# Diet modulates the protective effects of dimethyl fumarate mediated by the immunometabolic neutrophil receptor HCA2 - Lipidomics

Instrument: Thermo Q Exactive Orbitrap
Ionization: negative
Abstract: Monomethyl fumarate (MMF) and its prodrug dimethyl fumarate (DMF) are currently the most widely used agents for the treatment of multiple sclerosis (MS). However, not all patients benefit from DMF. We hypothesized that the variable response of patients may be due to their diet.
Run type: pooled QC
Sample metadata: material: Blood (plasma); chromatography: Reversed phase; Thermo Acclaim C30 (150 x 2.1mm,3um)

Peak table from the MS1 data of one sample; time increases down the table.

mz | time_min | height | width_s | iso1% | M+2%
724.874 | 6.47 | 7.8e4 | 68 | - | -
947.505 | 6.47 | 6.2e4 | 11 | 37 | -
831.496 | 6.47 | 5.1e4 | 12 | - | -
1269.734 | 6.47 | 4.3e4 | 10 | 97 | -
1080.445 | 6.47 | 3.7e4 | 10 | - | -
1012.457 | 6.47 | 3.6e4 | 10 | - | -
854.499 | 6.49 | 2.6e5 | 11 | - | -
642.440 | 6.49 | 2.4e5 | 10 | 29 | -
1388.791 | 6.49 | 1.9e5 | 8 | 65 | 34
846.403 | 6.49 | 1.5e5 | 10 | 41 | -
778.414 | 6.49 | 1.2e5 | 10 | 28 | -
710.427 | 6.49 | 1.0e5 | 10 | 42 | -
659.430 | 6.49 | 8.6e4 | 8 | - | -
1050.364 | 6.49 | 8.0e4 | 6 | - | -
796.515 | 6.49 | 7.2e4 | 18 | 49 | 22
897.477 | 6.49 | 6.5e4 | 8 | 46 | -
876.481 | 6.49 | 5.8e4 | 11 | 56 | -
944.470 | 6.49 | 5.0e4 | 10 | 57 | -
1456.779 | 6.49 | 4.3e4 | 8 | - | -
766.525 | 6.49 | 4.2e4 | 11 | - | -
1337.720 | 6.49 | 4.1e4 | 10 | - | -
1118.352 | 6.49 | 4.0e4 | 8 | - | -
819.561 | 6.49 | 3.6e4 | 24 | - | -
751.921 | 6.49 | 3.5e4 | 62 | - | -
749.546 | 6.49 | 3.5e4 | 10 | - | -
914.390 | 6.52 | 8.3e4 | 10 | 38 | -
577.451 | 6.52 | 6.9e4 | 10 | - | -
982.378 | 6.52 | 5.9e4 | 10 | - | -
632.410 | 6.52 | 5.3e4 | 10 | - | -
792.862 | 6.52 | 3.9e4 | 49 | - | -
891.683 | 6.52 | 3.8e4 | 10 | 65 | -
857.518 | 6.55 | 1.1e5 | 16 | 52 | -
656.886 | 6.55 | 9.7e4 | 111 | 16 | -
670.902 | 6.55 | 4.9e4 | 61 | - | -
588.899 | 6.57 | 1.5e5 | 112 | - | -
636.462 | 6.57 | 4.7e4 | 14 | 35 | -
510.882 | 6.57 | 3.9e4 | 68 | - | -
734.544 | 6.60 | 1.3e5 | 10 | - | -
812.523 | 6.60 | 3.7e4 | 10 | - | -
688.538 | 6.62 | 1.9e5 | 9 | 37 | 10
805.488 | 6.62 | 1.7e5 | 10 | 54 | -
793.504 | 6.62 | 1.7e5 | 12 | 51 | 15
872.547 | 6.62 | 1.4e5 | 17 | 65 | 24
638.442 | 6.62 | 1.2e5 | 14 | 38 | 12
578.420 | 6.62 | 1.1e5 | 14 | 31 | -
829.534 | 6.62 | 6.9e4 | 11 | 49 | -
867.520 | 6.62 | 6.4e4 | 14 | 62 | -
897.522 | 6.62 | 5.9e4 | 7 | 34 | -
724.515 | 6.62 | 5.1e4 | 7 | 43 | 39
761.546 | 6.64 | 3.5e5 | 11 | 47 | 14
1470.812 | 6.64 | 1.2e5 | 11 | 90 | 33
701.525 | 6.64 | 1.1e5 | 11 | 50 | -
905.520 | 6.64 | 9.6e4 | 11 | 53 | -
474.362 | 6.64 | 9.4e4 | 9 | 31 | -
965.509 | 6.64 | 4.1e4 | 11 | 49 | -
479.411 | 6.64 | 3.7e4 | 42 | - | -
1033.498 | 6.64 | 3.5e4 | 13 | - | -
520.377 | 6.67 | 5.7e4 | 11 | 32 | -
600.467 | 6.69 | 8.3e4 | 8 | 41 | -
686.465 | 6.69 | 7.2e4 | 11 | - | -
846.530 | 6.69 | 5.5e4 | 16 | 54 | -
1305.754 | 6.72 | 3.0e5 | 11 | 65 | 25
1259.747 | 6.72 | 9.7e4 | 10 | 75 | -
1444.798 | 6.72 | 7.0e4 | 10 | 78 | 78
1373.741 | 6.72 | 6.9e4 | 12 | 75 | 37
610.446 | 6.72 | 5.9e4 | 15 | 30 | -
550.424 | 6.72 | 5.5e4 | 18 | 37 | -
1441.727 | 6.72 | 4.8e4 | 9 | 87 | -
922.562 | 6.75 | 2.0e5 | 15 | 62 | 23
529.426 | 6.75 | 9.7e4 | 17 | 39 | -
901.544 | 6.75 | 8.3e4 | 15 | 61 | 28
990.549 | 6.75 | 4.3e4 | 13 | - | -
845.579 | 6.75 | 3.8e4 | 17 | - | -
830.499 | 6.78 | 4.9e5 | 12 | 83 | -
988.456 | 6.78 | 6.3e4 | 7 | 50 | -
665.427 | 6.78 | 3.7e4 | 7 | - | -
852.481 | 6.82 | 1.1e5 | 10 | 55 | -
730.509 | 6.82 | 9.9e4 | 10 | 43 | -
920.468 | 6.82 | 7.1e4 | 11 | - | -
687.469 | 6.82 | 6.7e4 | 12 | - | -
1183.693 | 6.82 | 4.2e4 | 13 | 81 | -
1056.443 | 6.82 | 4.1e4 | 10 | - | -
621.437 | 6.84 | 5.7e5 | 10 | 36 | -
772.514 | 6.84 | 1.8e5 | 23 | 49 | 13
769.503 | 6.84 | 1.4e5 | 17 | 57 | 21
665.464 | 6.84 | 1.1e5 | 8 | 33 | -
522.392 | 6.84 | 9.5e4 | 13 | - | -
611.408 | 6.84 | 9.2e4 | 8 | - | -
790.566 | 6.84 | 7.7e4 | 13 | 64 | -
846.587 | 6.84 | 6.7e4 | 18 | 83 | -
991.484 | 6.88 | 5.6e5 | 13 | 50 | 12
981.455 | 6.88 | 8.9e4 | 11 | - | -
815.628 | 6.88 | 8.5e4 | 10 | - | -
869.525 | 6.88 | 8.3e4 | 11 | - | -
1599.034 | 6.88 | 7.9e4 | 9 | - | -
1035.511 | 6.88 | 7.3e4 | 8 | - | -
967.523 | 6.88 | 6.1e4 | 8 | - | -
780.546 | 6.88 | 5.9e4 | 8 | - | -
868.514 | 6.88 | 5.2e4 | 13 | - | -
1459.813 | 6.88 | 3.9e4 | 8 | - | -
